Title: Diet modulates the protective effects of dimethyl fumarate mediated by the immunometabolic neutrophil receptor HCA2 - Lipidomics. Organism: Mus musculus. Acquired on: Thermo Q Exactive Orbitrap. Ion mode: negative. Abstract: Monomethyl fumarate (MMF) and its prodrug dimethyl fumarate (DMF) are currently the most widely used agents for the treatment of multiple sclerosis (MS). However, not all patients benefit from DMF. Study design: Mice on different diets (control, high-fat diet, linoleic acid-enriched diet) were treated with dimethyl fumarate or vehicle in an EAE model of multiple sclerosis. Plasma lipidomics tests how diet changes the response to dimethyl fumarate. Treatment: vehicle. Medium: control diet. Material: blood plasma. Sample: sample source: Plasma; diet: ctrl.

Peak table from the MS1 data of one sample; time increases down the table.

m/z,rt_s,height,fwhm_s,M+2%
1088.474,446,7.4e4,14,-
788.431,446,7.1e4,16,-
1042.522,446,6.6e4,15,-
1020.485,446,6.4e4,17,-
828.559,446,6.3e4,14,-
1368.446,446,6.2e4,14,-
1994.033,446,5.9e4,11,-
1191.535,446,5.5e4,14,-
974.536,446,5.0e4,12,-
1759.044,446,4.8e4,15,-
1004.547,446,4.7e4,18,-
1292.438,446,3.8e4,15,-
842.516,449,4.8e5,13,-
901.544,449,3.9e5,13,14
771.566,449,3.7e5,17,14
910.504,449,3.3e5,13,-
950.511,449,3.1e5,15,-
978.491,449,2.9e5,13,-
1046.478,449,2.1e5,13,-
868.571,449,1.6e5,13,-
1086.479,449,1.5e5,8,-
711.544,449,1.2e5,13,-
1154.464,449,1.1e5,11,-
1300.454,449,9.4e4,14,-
1182.456,449,8.8e4,10,-
871.589,449,6.3e4,13,-
1662.073,449,6.2e4,18,-
1690.054,449,6.0e4,10,-
1712.084,449,5.7e4,16,-
969.532,449,5.4e4,13,-
936.561,449,5.2e4,17,-
1917.037,449,4.6e4,14,-
1472.825,452,6.9e5,13,-
820.514,452,3.4e5,15,-
917.535,454,1.8e5,10,-
1372.794,454,1.1e5,10,-
1921.037,454,5.1e4,10,-
765.576,456,6.7e5,14,-
632.493,456,6.0e5,13,-
1072.492,456,6.0e5,17,23
